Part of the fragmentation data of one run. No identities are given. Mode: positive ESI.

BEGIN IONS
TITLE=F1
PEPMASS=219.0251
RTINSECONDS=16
89.1121 100
97.0298 103
104.0692 437
105.0622 96
116.0689 537
137.0141 183
174.0739 96
198.0553 135
209.0414 151
219.0261 999
END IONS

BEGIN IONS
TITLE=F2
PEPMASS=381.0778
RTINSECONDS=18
116.0707 54
160.9507 56
177.0217 69
197.0237 78
206.0224 86
206.9565 45
221.1245 83
274.7757 46
313.1415 48
381.0759 999
END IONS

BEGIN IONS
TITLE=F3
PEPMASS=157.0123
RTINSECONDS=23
111.0046 322
120.0044 451
124.9993 741
133.9811 983
134.0176 451
139.0002 548
142.9837 516
143.0118 951
150.1428 483
157.0092 999
END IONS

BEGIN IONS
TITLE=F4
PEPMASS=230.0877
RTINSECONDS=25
131.0499 184
159.0453 202
175.0373 759
176.0352 148
185.0576 169
187.0370 358
201.0526 214
213.0536 232
214.0647 165
230.0873 999
END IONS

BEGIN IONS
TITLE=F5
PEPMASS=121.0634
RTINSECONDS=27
78.9797 58
91.0329 38
93.0701 78
96.9936 166
99.9415 36
111.0145 55
121.0638 999
END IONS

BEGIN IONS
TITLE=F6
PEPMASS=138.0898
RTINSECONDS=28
121.0624 999
122.0620 112
138.0893 636
END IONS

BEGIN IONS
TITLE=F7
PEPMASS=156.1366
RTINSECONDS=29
78.9965 108
106.9882 393
125.0013 321
133.9788 240
134.9823 118
139.0079 122
139.0753 108
142.9819 122
144.0134 118
156.1394 999
END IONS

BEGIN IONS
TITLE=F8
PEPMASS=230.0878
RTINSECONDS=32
131.0490 215
142.0818 162
147.0456 192
175.0374 999
185.0563 145
186.0653 151
187.0385 469
201.0511 158
214.0605 317
230.0897 890
END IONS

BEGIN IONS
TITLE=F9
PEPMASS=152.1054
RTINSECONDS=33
110.0104 38
121.0630 820
122.0657 97
125.0096 47
128.0173 61
134.9385 67
135.0011 35
152.1048 999
END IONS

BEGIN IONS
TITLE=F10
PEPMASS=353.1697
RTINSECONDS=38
148.0741 214
149.0816 125
160.0745 624
161.0771 128
175.0623 105
232.0957 118
310.1264 276
335.2846 122
351.0633 158
353.1664 999
END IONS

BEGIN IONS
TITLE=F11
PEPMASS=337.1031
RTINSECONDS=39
81.0739 131
203.1805 160
229.0638 120
230.9270 106
267.0597 124
276.9117 98
281.0848 179
324.3925 128
329.9192 131
337.1076 999
END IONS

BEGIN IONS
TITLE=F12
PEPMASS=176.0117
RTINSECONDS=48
84.9520 222
106.9916 400
134.9406 289
139.9508 233
148.0150 278
153.9220 300
156.9446 244
156.9621 244
158.0040 588
176.0108 999
END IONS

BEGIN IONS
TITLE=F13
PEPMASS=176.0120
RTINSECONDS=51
97.1018 360
106.9830 393
116.0019 475
125.0020 574
138.9593 655
150.0110 410
152.9496 377
157.9596 360
158.0001 999
176.0089 393
END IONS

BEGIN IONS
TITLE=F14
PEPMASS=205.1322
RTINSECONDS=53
111.0436 75
136.9543 54
138.0507 99
160.0734 451
161.0766 169
172.9664 63
181.9768 82
182.9725 75
191.0543 71
205.1311 999
END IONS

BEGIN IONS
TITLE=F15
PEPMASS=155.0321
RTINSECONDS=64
111.0410 79
112.9730 67
120.9570 138
132.9969 130
133.9782 99
134.1057 146
137.0239 948
139.0329 75
142.9790 122
155.0340 999
END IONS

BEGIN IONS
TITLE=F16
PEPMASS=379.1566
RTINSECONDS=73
151.0391 251
152.0392 53
220.0522 61
220.0989 169
316.8355 57
343.0783 100
345.8816 61
354.8679 73
377.2607 53
379.1546 999
END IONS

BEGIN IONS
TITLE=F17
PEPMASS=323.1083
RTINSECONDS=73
97.0284 164
116.0691 110
151.0785 140
184.9769 114
211.0836 90
237.0208 94
266.9496 120
281.0856 130
300.0876 97
323.1071 999
END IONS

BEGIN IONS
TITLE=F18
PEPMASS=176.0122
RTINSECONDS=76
93.0694 511
97.9897 555
106.9910 599
117.0310 511
156.9550 866
158.0089 577
158.9705 577
160.9889 732
163.1876 555
176.0135 999
END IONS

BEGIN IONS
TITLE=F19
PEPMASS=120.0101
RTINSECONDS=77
96.9944 51
118.0341 61
120.0107 999
END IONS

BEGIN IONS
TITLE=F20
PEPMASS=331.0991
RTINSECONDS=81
77.0351 142
105.0320 424
123.0434 305
149.0563 199
267.0001 110
297.0607 199
310.0726 95
315.0724 107
315.9123 110
331.1030 999
END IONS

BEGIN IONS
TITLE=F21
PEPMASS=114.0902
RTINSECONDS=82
99.0081 51
108.9581 47
114.0892 999
END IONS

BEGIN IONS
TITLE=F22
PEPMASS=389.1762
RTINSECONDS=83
109.0275 83
145.0258 257
177.0527 212
193.0302 59
297.0770 105
321.0790 84
365.0717 59
387.0794 68
387.1552 89
389.1740 999
END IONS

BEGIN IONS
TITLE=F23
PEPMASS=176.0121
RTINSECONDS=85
89.0396 418
117.0306 205
119.0507 164
134.0371 483
136.0162 319
144.9989 164
145.0242 999
146.0340 295
149.0591 876
158.0000 180
END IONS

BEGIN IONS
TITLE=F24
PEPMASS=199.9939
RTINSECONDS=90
147.1176 103
154.9596 126
176.0124 671
176.9768 459
177.0008 112
177.9820 108
193.9770 140
194.9880 220
195.9956 130
199.9946 999
END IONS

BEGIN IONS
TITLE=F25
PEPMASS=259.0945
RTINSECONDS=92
157.0710 49
189.0556 60
194.0737 50
205.0474 60
217.0457 125
229.0489 251
230.0570 70
243.0972 57
244.0680 67
259.0945 999
END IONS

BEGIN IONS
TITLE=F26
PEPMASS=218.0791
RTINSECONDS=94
84.9606 54
105.0335 472
146.0925 54
158.9961 112
173.0833 171
177.0059 144
177.0338 65
196.0549 65
200.0753 79
218.0785 999
END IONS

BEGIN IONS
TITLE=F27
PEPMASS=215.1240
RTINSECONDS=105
84.9559 105
116.9844 95
133.1006 99
147.0282 95
164.0160 115
193.0622 146
194.0647 83
195.0752 188
203.0750 216
215.1228 999
END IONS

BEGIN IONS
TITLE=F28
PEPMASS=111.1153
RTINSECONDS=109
77.9959 87
87.0032 999
88.0247 128
96.0085 503
97.0135 219
99.0167 74
105.0131 256
111.1151 826
END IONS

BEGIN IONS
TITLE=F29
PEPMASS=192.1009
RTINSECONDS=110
108.0828 48
134.0572 61
141.0210 41
143.0659 46
152.9473 68
160.9033 33
174.9706 39
192.0989 999
END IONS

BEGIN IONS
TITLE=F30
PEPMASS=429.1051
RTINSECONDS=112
207.0428 110
253.1097 370
254.1133 110
271.1187 654
273.1191 105
279.0916 260
297.0978 397
315.1078 999
333.1244 103
357.1247 112
END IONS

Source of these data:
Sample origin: Citrus sinensis
Mass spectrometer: maXis 4G
Preparation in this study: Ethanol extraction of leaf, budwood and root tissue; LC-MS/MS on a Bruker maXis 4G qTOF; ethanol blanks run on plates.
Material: Budwood
Setting: orchard grove
Disease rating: 2
Strain: Parson Brown scion
Genotype: rootstock Sour Orange
Extract: ethanol
Data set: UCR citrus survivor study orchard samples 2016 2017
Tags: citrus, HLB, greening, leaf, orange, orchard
